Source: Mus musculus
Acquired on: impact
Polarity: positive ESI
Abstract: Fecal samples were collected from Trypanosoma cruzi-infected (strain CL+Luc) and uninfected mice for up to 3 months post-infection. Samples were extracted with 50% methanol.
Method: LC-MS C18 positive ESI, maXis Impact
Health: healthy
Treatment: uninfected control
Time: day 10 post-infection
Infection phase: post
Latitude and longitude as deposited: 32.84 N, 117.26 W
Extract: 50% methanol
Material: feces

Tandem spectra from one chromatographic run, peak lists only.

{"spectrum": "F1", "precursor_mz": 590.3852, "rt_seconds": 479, "ms2": {"590.3854": 100, "554.3746": 43, "554.8759": 24, "131.0757": 9, "555.3757": 8, "117.0957": 5, "587.3936": 2, "447.2953": 2, "533.0186": 2, "403.2398": 2, "175.1378": 2, "532.6940": 2, "411.3644": 2, "461.2701": 2, "157.1259": 2, "505.3398": 2, "371.2460": 2, "555.8763": 2, "389.2487": 1, "313.1978": 1, "233.1786": 1, "193.1189": 1}}

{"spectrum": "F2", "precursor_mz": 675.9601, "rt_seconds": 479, "ms2": {"672.4518": 100, "672.9474": 35, "117.0944": 23, "673.4433": 19, "175.1367": 19, "131.0737": 14, "671.9443": 12, "186.1260": 11, "405.2125": 11, "463.2494": 11, "642.4173": 11, "674.4014": 9, "103.0439": 9, "579.3446": 8, "649.4362": 8, "347.1710": 8, "642.9254": 8, "233.1823": 7, "157.1077": 7, "157.1266": 7, "115.0805": 6, "133.0906": 6}}

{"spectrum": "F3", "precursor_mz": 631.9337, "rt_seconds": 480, "ms2": {"628.4238": 100, "117.0967": 89, "175.1378": 72, "628.9280": 68, "629.4308": 63, "375.2027": 59, "433.2415": 57, "607.3666": 54, "605.9092": 43, "605.4127": 40, "103.0427": 38, "99.0858": 37, "549.3228": 34, "233.1762": 34, "491.2886": 32, "389.2531": 32, "447.2958": 32, "87.0503": 27, "291.2242": 24, "157.1083": 23, "630.3877": 23, "255.1585": 23}}

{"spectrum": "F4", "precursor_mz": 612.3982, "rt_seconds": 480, "ms2": {"612.3987": 100, "583.3965": 3, "583.8954": 3, "175.1376": 3, "389.2176": 2, "117.0961": 2, "563.3375": 2, "117.0594": 2, "233.1748": 2, "447.2551": 2, "157.1253": 2, "505.3029": 2, "331.1796": 1, "331.2090": 1, "552.3676": 1, "584.3989": 1, "131.0761": 1, "108.0912": 1, "99.0846": 1, "279.2325": 1, "576.3857": 1, "87.0494": 1}}

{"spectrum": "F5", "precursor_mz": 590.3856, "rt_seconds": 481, "ms2": {"590.3855": 100, "554.3751": 36, "554.8752": 21, "555.3745": 15, "131.0765": 8, "587.3927": 7, "117.0957": 7, "175.1382": 4, "411.3676": 4, "447.2990": 3, "532.6869": 3, "389.2501": 3, "555.8801": 3, "403.2340": 3, "233.1796": 3, "553.3729": 3, "87.0501": 3, "313.1988": 3, "331.2083": 2, "545.3700": 2, "461.2755": 2, "569.3195": 2}}

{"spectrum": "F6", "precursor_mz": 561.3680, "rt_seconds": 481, "ms2": {"561.3646": 100, "559.3835": 61, "525.3557": 42, "525.8542": 25, "526.3597": 9, "447.2946": 6, "389.2534": 5, "175.1353": 5, "331.2139": 4, "505.3381": 4, "117.0942": 4, "461.2722": 4, "559.5201": 4, "133.0898": 4, "515.3171": 4, "525.8088": 3, "131.0758": 3, "403.2244": 3, "371.2381": 3, "99.0898": 3, "558.0166": 2, "429.2864": 2}}

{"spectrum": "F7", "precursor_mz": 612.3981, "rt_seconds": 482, "ms2": {"612.3983": 100, "583.3952": 4, "175.1379": 3, "563.3438": 2, "117.0965": 2, "505.2988": 2, "583.8951": 2, "447.2619": 2, "117.0597": 2, "447.2947": 1, "331.1744": 1, "389.2465": 1, "584.4026": 1, "186.1295": 1, "131.0751": 1, "371.2422": 1, "279.2339": 1, "233.1789": 1, "609.4217": 1, "609.3651": 1, "157.1107": 1, "448.2636": 1}}

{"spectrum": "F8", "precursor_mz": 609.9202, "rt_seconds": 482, "ms2": {"583.3943": 100, "175.1377": 88, "117.0964": 86, "389.2202": 70, "117.0589": 65, "447.2611": 60, "606.4113": 59, "505.2988": 56, "607.4191": 51, "583.9016": 48, "563.3383": 37, "313.2002": 34, "233.1800": 34, "87.0494": 31, "99.0865": 31, "157.1254": 29, "131.0734": 28, "331.2127": 25, "584.4012": 24, "186.1288": 23, "326.2203": 22, "331.1736": 21}}

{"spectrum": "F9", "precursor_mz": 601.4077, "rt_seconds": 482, "ms2": {"337.2079": 100, "325.2143": 60, "117.0970": 40, "505.3003": 35, "599.4325": 32, "389.2177": 32, "447.2572": 30, "563.3426": 28, "117.0591": 25, "599.3875": 25, "338.2094": 23, "319.1950": 19, "331.1724": 18, "598.3842": 16, "175.1364": 16, "175.1008": 13, "371.2408": 10, "355.2164": 10, "89.0644": 9, "561.3212": 9, "115.0807": 9, "233.1788": 8}}

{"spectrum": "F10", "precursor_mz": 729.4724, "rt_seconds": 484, "ms2": {"729.4713": 100, "117.0963": 7, "175.1383": 6, "233.1790": 4, "389.2532": 3, "157.1079": 3, "447.2983": 3, "681.4033": 3, "157.1256": 2, "565.3216": 2, "313.2010": 2, "449.2397": 2, "507.2771": 2, "103.0448": 2, "186.1287": 2, "623.3662": 2, "333.1570": 2, "331.2113": 2, "371.2404": 2, "99.0857": 2, "505.3362": 2, "87.0503": 2}}

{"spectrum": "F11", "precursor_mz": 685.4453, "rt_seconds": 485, "ms2": {"685.4451": 100, "117.0958": 5, "175.1368": 3, "593.3481": 2, "535.3110": 2, "651.3943": 2, "103.0445": 2, "477.2705": 2, "419.2283": 2, "157.1085": 2, "656.4413": 2, "233.1770": 1, "389.2538": 1, "447.2946": 1, "361.1867": 1, "147.0695": 1, "331.2113": 1, "186.1302": 1, "505.3347": 1, "656.9445": 1, "313.1967": 1, "652.3928": 1}}

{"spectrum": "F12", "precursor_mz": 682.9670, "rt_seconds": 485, "ms2": {"117.0960": 100, "175.1374": 81, "679.4560": 51, "651.3958": 48, "233.1783": 47, "419.2259": 41, "535.3120": 39, "361.1877": 37, "389.2531": 34, "186.1289": 30, "477.2682": 30, "103.0450": 30, "157.1257": 29, "593.3497": 28, "115.0806": 27, "157.1098": 25, "447.2911": 22, "656.4390": 22, "679.9588": 21, "331.2118": 21, "205.1098": 20, "594.3547": 20}}

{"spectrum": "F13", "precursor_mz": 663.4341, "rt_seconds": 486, "ms2": {"663.4313": 100, "661.4649": 5, "117.0966": 4, "175.1368": 3, "491.2853": 2, "634.4300": 2, "103.0439": 2, "233.1777": 2, "607.3660": 2, "433.2451": 2, "375.1999": 2, "549.3221": 2, "389.2535": 2, "447.2943": 1, "157.1281": 1, "331.2133": 1, "660.4500": 1, "313.2021": 1, "157.1076": 1, "99.0850": 1, "634.9312": 1, "161.0850": 1}}

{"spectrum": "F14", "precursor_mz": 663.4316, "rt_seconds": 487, "ms2": {"663.4316": 100, "117.0956": 4, "661.4639": 4, "175.1373": 3, "433.2419": 2, "634.4303": 2, "103.0438": 2, "491.2805": 2, "607.3688": 2, "389.2527": 2, "549.3228": 2, "634.9338": 2, "375.2030": 2, "186.1286": 2, "157.1242": 1, "157.1099": 1, "608.3749": 1, "115.0796": 1, "447.2940": 1, "233.1793": 1, "331.2100": 1, "99.0849": 1}}

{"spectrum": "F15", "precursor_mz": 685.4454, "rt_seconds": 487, "ms2": {"685.4446": 100, "117.0960": 5, "175.1359": 5, "651.3961": 3, "447.2904": 3, "477.2685": 2, "233.1776": 2, "103.0444": 2, "157.1078": 2, "593.3510": 2, "313.2021": 2, "535.3042": 2, "99.0868": 2, "115.0811": 2, "389.2526": 1, "419.2283": 1, "331.2122": 1, "186.1287": 1, "656.4423": 1, "131.0742": 1, "656.9468": 1, "371.2420": 1}}

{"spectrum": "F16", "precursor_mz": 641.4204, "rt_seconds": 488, "ms2": {"641.4182": 100, "117.0955": 4, "612.4114": 3, "175.1389": 3, "505.3023": 3, "563.3459": 3, "612.9214": 3, "447.2583": 2, "389.2157": 2, "581.3829": 2, "233.1783": 2, "117.0593": 2, "621.3873": 2, "613.4216": 2, "389.2548": 1, "313.2018": 1, "371.2406": 1, "157.1251": 1, "581.7236": 1, "175.1021": 1, "115.0804": 1, "186.1270": 1}}

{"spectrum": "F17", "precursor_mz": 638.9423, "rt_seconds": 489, "ms2": {"612.4158": 100, "117.0962": 94, "175.1381": 58, "389.2168": 58, "157.1090": 52, "581.2454": 52, "447.2603": 49, "117.0599": 45, "389.2516": 44, "612.9164": 44, "505.3027": 42, "635.7413": 41, "563.3411": 39, "186.1287": 34, "635.4238": 31, "233.1805": 28, "291.2194": 25, "525.1794": 24, "636.4177": 24, "636.0686": 24, "313.1990": 23, "621.3723": 22}}

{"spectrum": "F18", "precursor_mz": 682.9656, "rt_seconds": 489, "ms2": {"679.4595": 100, "679.9606": 56, "117.0954": 27, "680.4604": 20, "175.1374": 19, "131.0756": 17, "115.0806": 16, "681.4185": 14, "361.1864": 12, "419.2288": 12, "157.1261": 11, "649.4388": 11, "233.1756": 10, "87.0502": 10, "133.0902": 10, "678.9494": 10, "447.2897": 9, "651.3977": 7, "656.9411": 7, "389.2538": 7, "649.9421": 7, "535.3102": 7}}

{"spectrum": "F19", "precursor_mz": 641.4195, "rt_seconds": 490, "ms2": {"641.4197": 100, "117.0964": 5, "612.4181": 4, "612.9177": 3, "505.3004": 3, "389.2182": 2, "175.1370": 2, "117.0588": 2, "447.2567": 2, "389.2533": 2, "563.3412": 2, "233.1793": 2, "621.3867": 2, "313.2019": 2, "447.2888": 1, "613.4236": 1, "331.1756": 1, "157.1292": 1, "255.1580": 1, "157.1079": 1, "331.2076": 1, "506.3059": 1}}

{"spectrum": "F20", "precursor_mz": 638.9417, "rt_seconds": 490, "ms2": {"612.4156": 100, "117.0962": 85, "635.4328": 62, "612.9216": 61, "175.1381": 56, "505.2989": 45, "389.2481": 43, "233.1788": 43, "389.2198": 41, "115.0799": 38, "636.0684": 37, "563.3394": 37, "635.9322": 37, "117.0603": 35, "447.2611": 34, "621.3865": 34, "581.2484": 31, "313.2007": 29, "613.4222": 27, "157.1250": 24, "635.7275": 24, "331.2083": 23}}

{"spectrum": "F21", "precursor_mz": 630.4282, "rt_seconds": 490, "ms2": {"117.0958": 100, "117.0590": 82, "389.2196": 78, "115.0810": 74, "505.3011": 70, "447.2631": 68, "175.1373": 59, "621.3868": 54, "563.3388": 47, "157.1284": 46, "233.1763": 44, "627.4081": 38, "87.0499": 36, "389.2542": 33, "133.0916": 30, "506.3021": 29, "331.2127": 28, "627.9051": 27, "628.4597": 27, "628.3880": 26, "576.3858": 26, "175.1012": 25}}

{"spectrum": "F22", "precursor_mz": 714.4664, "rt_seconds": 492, "ms2": {"714.4659": 100, "117.0961": 5, "175.1368": 3, "709.4352": 3, "389.2541": 2, "419.2287": 2, "103.0437": 2, "477.2684": 2, "447.2947": 2, "651.3940": 2, "186.1294": 2, "593.3536": 2, "361.1866": 2, "535.3137": 2, "313.2041": 2, "157.1272": 1, "157.1073": 1, "233.1785": 1, "505.3342": 1, "685.4666": 1, "115.0796": 1, "99.0868": 1}}

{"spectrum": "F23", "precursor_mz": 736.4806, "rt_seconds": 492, "ms2": {"736.4792": 100, "117.0959": 7, "175.1382": 4, "233.1784": 3, "389.2538": 3, "103.0439": 3, "695.4223": 3, "186.1280": 3, "579.3361": 3, "637.3775": 3, "405.2157": 2, "447.2946": 2, "157.1068": 2, "99.0853": 2, "313.2012": 2, "521.2966": 2, "347.1693": 2, "505.3340": 2, "157.1255": 2, "115.0801": 2, "463.2524": 2, "331.2112": 1}}

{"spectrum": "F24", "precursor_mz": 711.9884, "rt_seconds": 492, "ms2": {"117.0962": 100, "175.1377": 81, "651.3908": 49, "419.2284": 48, "233.1785": 48, "709.4378": 47, "389.2527": 42, "103.0439": 40, "593.3519": 35, "477.2694": 33, "99.0861": 33, "447.2966": 33, "157.1270": 32, "361.1868": 31, "708.4676": 30, "186.1274": 29, "205.1119": 28, "313.2003": 27, "157.1115": 27, "505.3378": 25, "535.3131": 25, "147.0693": 21}}

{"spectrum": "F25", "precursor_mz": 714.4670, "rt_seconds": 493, "ms2": {"714.4661": 100, "117.0961": 5, "175.1375": 4, "389.2527": 3, "709.4355": 3, "651.3911": 3, "447.2937": 2, "477.2708": 2, "593.3551": 2, "157.1084": 2, "419.2278": 2, "233.1781": 2, "361.1868": 2, "103.0441": 2, "535.3096": 2, "186.1291": 2, "313.2012": 2, "99.0862": 2, "87.0494": 1, "157.1247": 1, "147.0702": 1, "563.3766": 1}}

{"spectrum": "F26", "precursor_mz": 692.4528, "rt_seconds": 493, "ms2": {"692.4530": 100, "117.0954": 4, "175.1370": 3, "389.2548": 3, "103.0442": 3, "665.4095": 2, "607.3712": 2, "433.2415": 2, "549.3273": 2, "233.1792": 2, "491.2852": 2, "313.2037": 2, "447.2953": 2, "375.1991": 2, "161.0846": 1, "157.1260": 1, "505.3408": 1, "186.1289": 1, "663.4503": 1, "331.2119": 1, "255.1602": 1, "99.0866": 1}}

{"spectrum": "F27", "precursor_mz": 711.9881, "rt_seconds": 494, "ms2": {"175.1375": 100, "117.0952": 97, "709.4465": 55, "708.4711": 53, "186.1275": 51, "419.2267": 47, "477.2709": 47, "233.1788": 46, "103.0442": 45, "157.1275": 41, "447.2937": 41, "593.3539": 39, "389.2519": 37, "651.3959": 33, "361.1873": 32, "205.1113": 31, "685.4632": 30, "115.0809": 29, "708.9768": 29, "535.3115": 29, "708.7922": 29, "709.1201": 28}}

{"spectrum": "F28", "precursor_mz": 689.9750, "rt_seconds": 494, "ms2": {"117.0957": 100, "175.1382": 92, "233.1785": 51, "447.2931": 45, "665.4053": 45, "103.0444": 44, "549.3245": 43, "607.3672": 43, "491.2859": 39, "389.2526": 38, "375.2030": 34, "663.9547": 34, "313.2018": 27, "663.4554": 26, "157.1269": 26, "433.2418": 26, "108.0907": 25, "686.4634": 25, "157.1093": 24, "186.1289": 23, "666.4116": 23, "505.3364": 21}}

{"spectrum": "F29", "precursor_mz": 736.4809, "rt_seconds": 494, "ms2": {"736.4803": 100, "175.1382": 8, "117.0958": 8, "157.1281": 5, "389.2538": 5, "186.1285": 4, "447.2963": 4, "233.1780": 4, "637.3787": 3, "695.4152": 3, "99.0851": 3, "521.2970": 3, "157.1077": 3, "405.2128": 3, "103.0432": 3, "115.0814": 2, "463.2544": 2, "505.3372": 2, "215.1454": 2, "177.1174": 2, "81.0378": 2, "133.0913": 2}}

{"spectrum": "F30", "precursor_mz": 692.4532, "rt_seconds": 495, "ms2": {"692.4539": 100, "117.0965": 5, "175.1357": 4, "389.2526": 3, "433.2407": 3, "491.2836": 3, "103.0437": 2, "447.2946": 2, "549.3277": 2, "375.2006": 2, "607.3710": 2, "233.1789": 2, "665.4130": 2, "157.1089": 2, "505.3335": 2, "663.4531": 2, "331.2084": 2, "186.1284": 1, "161.0862": 1, "663.9526": 1, "371.2446": 1, "157.1229": 1}}
